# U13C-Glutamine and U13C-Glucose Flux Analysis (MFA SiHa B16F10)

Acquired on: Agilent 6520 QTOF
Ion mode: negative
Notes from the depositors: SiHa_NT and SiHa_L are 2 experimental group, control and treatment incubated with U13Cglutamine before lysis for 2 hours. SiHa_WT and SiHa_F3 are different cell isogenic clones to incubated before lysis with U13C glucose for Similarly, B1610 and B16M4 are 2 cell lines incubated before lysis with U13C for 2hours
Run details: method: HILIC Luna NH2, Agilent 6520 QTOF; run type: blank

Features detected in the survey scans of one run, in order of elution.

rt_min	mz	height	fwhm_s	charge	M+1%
25.55	373.867	1.9e3	18	-	-
25.55	362.899	1.7e3	25	-	-
25.55	168.965	1.5e3	17	-	-
25.55	438.963	1.1e3	21	-	-
25.57	276.971	1.3e3	17	-	-
25.57	698.769	1.2e3	18	-	-
25.58	516.825	1.7e3	20	-	-
25.58	438.882	1.6e3	19	-	-
25.58	272.887	1.0e3	20	-	-
25.58	277.120	9.7e2	14	-	-
25.60	450.939	1.5e3	116	-	-
25.63	314.887	1.8e3	6	-	-
25.63	138.982	1.0e3	5	-	-
25.65	96.972	1.8e3	5	-	-
25.67	296.886	1.5e3	19	-	-
25.67	733.778	1.1e3	8	-	-
25.68	733.771	1.2e3	51	-	-
25.70	276.926	1.9e3	20	-	-
25.70	350.916	1.5e3	91	-	-
25.70	705.987	1.1e3	16	-	-
25.70	202.056	9.2e2	42	-	-
25.72	374.855	1.8e3	6	-	-
25.72	599.824	9.6e2	27	-	-
25.72	297.028	9.6e2	9	-	-
25.73	725.802	1.2e3	9	-	-
25.73	276.975	1.1e3	8	-	-
25.75	198.957	1.4e3	10	-	-
25.75	598.818	1.4e3	8	-	-
25.75	235.923	1.3e3	28	-	-
25.75	256.964	1.1e3	6	-	-
25.75	483.882	1.1e3	17	-	-
25.75	391.968	9.9e2	51	-	-
25.75	272.883	9.6e2	12	-	-
25.75	703.791	9.4e2	18	-	-
25.78	400.860	1.5e3	9	-	-
25.78	421.865	9.7e2	8	-	-
25.78	138.982	9.7e2	11	-	-
25.83	630.792	1.5e3	37	-	-
25.83	392.852	1.4e3	31	-	-
25.83	355.998	9.5e2	8	-	-
